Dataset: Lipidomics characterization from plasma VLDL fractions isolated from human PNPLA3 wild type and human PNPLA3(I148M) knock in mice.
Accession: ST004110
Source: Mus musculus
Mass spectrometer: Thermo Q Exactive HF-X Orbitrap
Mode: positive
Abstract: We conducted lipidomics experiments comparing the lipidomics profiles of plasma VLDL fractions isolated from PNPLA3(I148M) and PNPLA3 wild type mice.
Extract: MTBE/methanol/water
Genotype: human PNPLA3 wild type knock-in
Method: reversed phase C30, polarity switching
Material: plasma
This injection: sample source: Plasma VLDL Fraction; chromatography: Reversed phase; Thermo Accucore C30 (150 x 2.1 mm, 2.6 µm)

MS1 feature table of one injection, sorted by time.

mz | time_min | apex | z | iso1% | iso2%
380.3370 | 2.57 | 1.0e6 | 1 | 22 | -
445.4364 | 2.57 | 5.2e5 | 1 | 29 | -
341.2661 | 2.59 | 5.6e5 | - | - | -
364.3419 | 2.59 | 4.8e5 | 1 | 24 | -
319.2840 | 2.60 | 2.9e5 | - | - | -
306.2635 | 2.60 | 2.5e5 | - | - | -
311.2188 | 2.60 | 2.2e5 | - | - | -
520.3400 | 2.62 | 6.1e5 | 1 | 35 | -
329.0288 | 2.63 | 6.1e5 | - | - | -
482.3245 | 2.66 | 2.6e5 | - | - | -
275.2367 | 2.74 | 2.2e5 | - | - | -
315.2293 | 2.78 | 3.5e5 | - | - | -
293.2472 | 2.80 | 4.8e5 | 1 | 21 | -
330.3363 | 2.85 | 9.3e5 | 1 | 25 | -
228.2322 | 2.85 | 5.8e5 | 1 | 16 | -
284.3310 | 2.93 | 3.1e5 | - | - | -
503.4778 | 3.02 | 4.0e5 | 1 | 32 | -
496.3398 | 3.03 | 4.2e5 | 1 | 29 | -
286.3101 | 3.06 | 5.2e5 | 1 | 19 | -
356.3520 | 3.08 | 9.2e5 | 1 | 23 | -
619.4441 | 3.18 | 3.4e5 | 1 | 34 | -
378.3576 | 3.18 | 2.3e5 | - | - | -
311.2553 | 3.22 | 3.8e5 | - | - | -
415.4256 | 3.25 | 9.0e5 | 1 | 29 | -
242.2840 | 3.25 | 2.8e5 | - | - | -
312.3257 | 3.28 | 4.6e5 | 1 | 26 | -
469.3134 | 3.43 | 4.1e5 | 1 | 32 | -
246.2426 | 3.48 | 2.7e5 | - | - | -
360.3621 | 3.48 | 2.5e5 | - | - | -
551.3811 | 3.49 | 8.3e5 | 1 | 27 | -
268.2996 | 3.49 | 5.8e5 | 1 | 22 | -
330.0310 | 3.50 | 6.6e5 | - | - | -
522.3557 | 3.53 | 4.1e5 | 1 | 32 | -
297.2399 | 3.58 | 3.8e5 | - | - | -
488.2887 | 3.61 | 4.0e5 | 1 | 34 | -
425.2871 | 3.64 | 8.8e5 | 1 | 18 | -
420.3318 | 3.64 | 6.9e5 | 1 | 26 | -
500.3945 | 3.64 | 3.5e5 | 1 | 40 | -
415.4255 | 3.67 | 7.9e5 | 1 | 32 | -
456.3679 | 3.71 | 4.9e5 | 1 | 28 | -
